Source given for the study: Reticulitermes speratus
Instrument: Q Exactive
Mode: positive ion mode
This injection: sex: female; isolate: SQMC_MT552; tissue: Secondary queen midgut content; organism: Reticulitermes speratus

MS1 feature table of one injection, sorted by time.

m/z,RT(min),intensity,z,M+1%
474.8050,10.04,2.4e4,-,-
241.2162,10.04,2.1e4,-,-
424.3421,10.07,3.8e4,-,-
658.4742,10.11,8.7e4,-,-
833.2414,10.11,3.2e4,-,-
328.3209,10.11,2.7e4,-,-
380.0172,10.11,2.3e4,-,-
251.9392,10.16,2.2e4,-,-
614.4477,10.20,1.1e5,1,45
304.0060,10.20,2.3e4,-,-
370.3317,10.22,3.3e4,-,-
280.2634,10.25,1.2e5,1,22
298.2740,10.25,1.1e5,1,23
263.2369,10.25,2.8e4,-,-
342.2638,10.25,2.2e4,-,-
570.4215,10.29,1.1e5,1,25
426.3581,10.36,6.2e4,-,-
436.3419,10.36,2.4e4,-,-
315.1414,10.36,2.3e4,-,-
452.8724,10.36,2.2e4,-,-
526.3952,10.39,1.0e5,-,-
293.2474,10.39,3.6e4,-,-
290.9701,10.39,2.2e4,-,-
482.3691,10.48,5.4e4,-,-
458.8740,10.53,2.4e4,-,-
414.2695,10.53,2.3e4,-,-
438.3428,10.56,3.5e4,-,-
332.0370,10.56,3.0e4,-,-
305.8991,10.56,2.7e4,-,-
476.3067,10.59,2.7e4,-,-
513.8429,10.59,2.2e4,-,-
766.5311,10.62,2.7e4,-,-
460.8747,10.62,2.6e4,-,-
297.2424,10.66,2.8e4,-,-
784.4904,10.66,2.1e4,-,-
326.3779,10.69,5.8e4,-,-
659.2715,10.69,3.8e4,-,-
426.3579,10.72,4.3e4,-,-
722.5052,10.72,2.9e4,-,-
301.8914,10.72,2.4e4,-,-
678.4785,10.81,5.0e4,-,-
234.9565,10.81,4.2e4,-,-
533.8427,10.81,3.8e4,-,-
397.3312,10.81,3.4e4,-,-
281.2474,10.81,2.5e4,-,-
339.9038,10.84,9.9e4,-,-
289.8892,10.84,3.4e4,-,-
301.2163,10.84,2.7e4,-,-
417.8469,10.84,2.4e4,-,-
465.1444,10.84,2.3e4,-,-
346.9492,10.84,2.3e4,-,-
377.8634,10.84,2.3e4,-,-
435.9203,10.88,2.2e4,-,-
634.4531,10.91,5.5e4,-,-
354.3365,10.91,3.1e4,-,-
331.9150,10.91,2.9e4,-,-
828.5168,10.91,2.5e4,-,-
297.0824,10.91,2.3e4,-,-
474.8053,10.95,2.4e4,-,-
483.7932,10.95,2.2e4,-,-
340.3938,10.98,4.9e4,-,-
436.3421,10.98,2.4e4,-,-
485.8344,11.01,2.5e4,-,-
590.4266,11.05,5.0e4,-,-
373.2848,11.07,5.9e4,-,-
304.2664,11.10,4.2e4,-,-
370.3315,11.10,3.3e4,-,-
314.8500,11.10,2.2e4,-,-
546.4005,11.13,5.1e4,-,-
512.3305,11.16,2.2e4,-,-
478.2930,11.19,6.3e4,-,-
380.0170,11.19,2.3e4,-,-
480.2340,11.19,2.2e4,-,-
296.9710,11.22,2.2e4,-,-
417.8470,11.25,2.3e4,-,-
224.1518,11.25,2.2e4,-,-
502.3738,11.28,4.0e4,-,-
292.0282,11.28,2.2e4,-,-
400.3422,11.35,3.2e4,-,-
458.3479,11.35,2.6e4,-,-
350.8925,11.35,2.5e4,-,-
251.1852,11.40,2.7e4,-,-
415.3418,11.42,4.3e4,-,-
414.3213,11.42,2.6e4,-,-
404.8881,11.42,2.3e4,-,-
401.7635,11.42,2.2e4,-,-
411.2523,11.49,2.5e4,-,-
429.2636,11.52,8.6e4,-,-
446.2907,11.52,7.8e4,1,25
320.2069,11.55,3.0e4,-,-
306.8943,11.55,2.1e4,-,-
379.2488,11.59,4.2e4,-,-
520.3392,11.62,9.1e4,1,35
430.2670,11.62,2.7e4,-,-
451.2458,11.70,2.9e4,-,-
346.9386,11.70,2.5e4,-,-
321.2060,11.70,2.4e4,-,-
407.8754,11.70,2.3e4,-,-
676.2977,11.74,2.6e4,-,-
555.3538,11.78,2.3e4,-,-
304.1758,11.83,2.3e4,-,-
400.3422,11.87,3.6e4,-,-
512.3307,11.87,2.4e4,-,-
226.1802,11.87,2.2e4,-,-
302.9141,11.87,2.1e4,-,-
293.9861,11.89,2.5e4,-,-
402.3580,11.93,4.1e4,-,-
530.2883,11.99,6.2e4,1,54
485.8344,11.99,2.7e4,-,-
478.2930,12.01,4.0e4,-,-
313.1434,12.01,2.4e4,-,-
261.2213,12.05,3.6e4,-,-
297.0823,12.05,2.3e4,-,-
496.3398,12.08,2.6e4,-,-
334.3103,12.15,6.2e4,-,-
371.3156,12.15,2.5e4,-,-
251.0468,12.15,2.4e4,-,-
241.2036,12.18,2.3e4,-,-
269.0995,12.21,6.1e4,-,-
437.3239,12.21,3.1e4,-,-
342.2638,12.21,2.4e4,-,-
403.2328,12.21,2.3e4,-,-
528.2699,12.23,4.1e4,-,-
916.5690,12.30,3.5e4,-,-
323.9315,12.30,2.5e4,-,-
350.3053,12.33,2.6e4,-,-
499.2052,12.33,2.4e4,-,-
377.8636,12.36,2.2e4,-,-
251.1433,12.43,1.1e5,-,-
533.3406,12.43,7.5e4,-,-
407.8914,12.43,2.3e4,-,-
490.3065,12.46,8.4e4,-,-
473.2820,12.46,5.8e4,-,-
687.2022,12.46,2.3e4,-,-
732.5474,12.46,2.3e4,-,-
304.2660,12.51,3.6e4,-,-
688.5207,12.51,2.6e4,-,-
458.8738,12.51,2.6e4,-,-
320.9441,12.51,2.3e4,-,-
299.2580,12.55,2.8e4,-,-
724.4398,12.61,2.4e4,-,-
496.3401,12.64,9.3e4,1,26
336.9095,12.64,5.1e4,-,-
230.8896,12.64,2.2e4,-,-
474.1359,12.66,2.2e4,-,-
433.2150,12.70,2.1e4,-,-
354.8794,12.73,3.8e4,-,-
346.9385,12.73,3.1e4,-,-
332.9108,12.73,3.0e4,-,-
328.2846,12.73,2.6e4,-,-
434.8526,12.73,2.1e4,-,-
395.3996,12.79,4.4e4,-,-
436.3420,12.79,2.5e4,-,-
600.4684,12.82,3.8e4,-,-
362.8782,12.82,2.2e4,-,-
556.4422,12.91,3.7e4,-,-
222.1125,12.91,3.6e4,-,-
384.8379,12.91,3.2e4,-,-
335.2220,12.94,2.3e4,-,-
483.7922,12.97,2.5e4,-,-
321.2060,12.97,2.4e4,-,-
336.3260,13.03,1.2e5,1,23
512.4159,13.03,4.6e4,-,-
251.0467,13.06,2.4e4,-,-
431.2388,13.06,2.4e4,-,-
349.9971,13.08,2.5e4,-,-
687.2020,13.11,2.3e4,-,-
278.2479,13.13,4.7e4,-,-
513.8424,13.13,2.4e4,-,-
454.2931,13.13,2.3e4,-,-
499.2051,13.13,2.3e4,-,-
480.2342,13.16,3.4e4,-,-
275.2579,13.16,2.4e4,-,-
326.3053,13.16,2.2e4,-,-
254.2478,13.20,5.2e4,-,-
468.3897,13.20,4.7e4,-,-
285.2212,13.20,3.4e4,-,-
565.3629,13.20,2.4e4,-,-
357.2357,13.22,3.3e4,-,-
401.7636,13.22,2.1e4,-,-
316.9866,13.26,3.1e4,-,-
485.8347,13.26,2.5e4,-,-
658.5102,13.28,3.7e4,-,-
512.3310,13.28,2.8e4,-,-
425.9145,13.28,2.6e4,-,-
386.2208,13.28,2.4e4,-,-
533.8424,13.31,3.1e4,-,-
424.3633,13.34,5.4e4,-,-
790.5889,13.34,2.8e4,-,-
480.1575,13.37,6.7e4,-,-
371.1012,13.37,4.5e4,-,-
354.3366,13.37,2.4e4,-,-
297.0825,13.37,2.2e4,-,-
273.9169,13.37,2.1e4,-,-
463.1304,13.42,3.5e4,-,-
281.2473,13.45,2.6e4,-,-
336.3260,13.49,9.0e4,-,-
380.3372,13.49,4.9e4,-,-
422.2901,13.49,2.6e4,-,-
387.9516,13.49,2.4e4,-,-
